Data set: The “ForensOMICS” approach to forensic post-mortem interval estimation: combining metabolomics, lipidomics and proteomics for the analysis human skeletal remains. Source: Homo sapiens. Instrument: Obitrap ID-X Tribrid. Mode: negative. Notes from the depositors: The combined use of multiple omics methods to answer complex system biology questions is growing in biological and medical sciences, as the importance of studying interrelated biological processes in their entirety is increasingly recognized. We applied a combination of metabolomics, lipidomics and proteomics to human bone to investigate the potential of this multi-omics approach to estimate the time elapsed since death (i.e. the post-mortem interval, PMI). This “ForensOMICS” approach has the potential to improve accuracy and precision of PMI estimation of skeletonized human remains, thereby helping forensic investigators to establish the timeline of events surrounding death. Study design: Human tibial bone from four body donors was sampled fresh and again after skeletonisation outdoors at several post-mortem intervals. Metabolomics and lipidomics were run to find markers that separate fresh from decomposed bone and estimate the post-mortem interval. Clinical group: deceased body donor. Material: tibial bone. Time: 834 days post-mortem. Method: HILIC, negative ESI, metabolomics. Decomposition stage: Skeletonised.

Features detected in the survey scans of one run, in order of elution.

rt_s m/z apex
732 1049.796 4.8e4
732 1070.728 2.9e4
732 377.242 2.8e4
733 827.583 1.0e5
734 946.647 9.9e4
734 894.649 8.7e4
734 871.630 6.0e4
734 988.695 5.6e4
734 1092.846 4.8e4
734 1050.799 3.7e4
734 838.781 3.6e4
734 628.800 3.1e4
735 937.699 4.7e4
736 990.791 3.1e4
737 825.583 1.6e5
737 945.645 1.4e5
737 439.281 1.0e5
737 1093.844 3.8e4
737 835.651 3.5e4
737 1087.747 3.5e4
737 937.625 1.4e5
737 977.757 1.1e5
737 912.678 8.0e4
737 895.652 6.9e4
737 987.692 6.9e4
737 939.627 6.6e4
737 829.584 3.2e4
738 441.279 4.5e4
739 979.758 7.7e4
739 916.669 4.4e4
739 440.284 3.2e4
740 797.772 7.3e4
742 771.757 1.1e5
746 406.268 8.6e4
746 849.628 3.3e4
748 1121.874 4.8e4
751 377.299 2.9e4
751 940.627 3.4e4
752 796.594 8.1e4
752 720.407 3.7e4
752 757.752 3.4e4
753 881.661 8.4e4
753 831.560 6.3e4
753 873.607 6.3e4
753 847.667 6.2e4
753 1026.688 3.7e4
753 808.772 5.2e4
753 916.669 4.0e4
753 832.654 3.5e4
754 798.592 4.2e4
754 466.300 3.1e4
754 832.563 4.0e4
755 917.674 3.2e4
755 1129.013 2.9e4
756 714.840 3.5e4
756 377.242 3.0e4
757 1101.995 8.5e4
757 1148.001 6.0e4
758 515.894 3.3e4
758 1128.011 3.8e4
761 993.637 2.9e4
761 1050.799 4.7e4
761 760.764 3.0e4
762 483.326 1.0e5
762 978.760 1.0e5
762 894.649 9.2e4
762 1091.843 5.4e4
762 409.289 5.4e4
762 947.647 5.2e4
762 937.699 4.3e4
762 1085.906 4.3e4
762 662.823 3.4e4
763 1006.797 3.1e4
763 377.299 2.9e4
763 754.547 5.4e4
763 991.635 4.5e4
763 896.652 4.0e4
763 1051.796 4.0e4
764 945.645 1.5e5
764 977.757 1.3e5
764 979.758 8.1e4
764 987.692 7.0e4
764 936.696 5.9e4
764 1078.837 4.0e4
764 727.387 3.8e4
764 755.543 5.1e4
764 1110.856 3.0e4
764 822.610 2.9e4
765 441.279 4.1e4
765 766.780 3.1e4
765 1049.796 5.5e4
765 440.284 3.6e4
766 895.652 6.8e4
766 484.328 3.7e4
766 768.781 3.2e4
767 710.821 3.5e4
767 832.655 3.1e4
768 825.803 6.8e4
768 999.833 3.6e4
769 1053.880 5.0e4
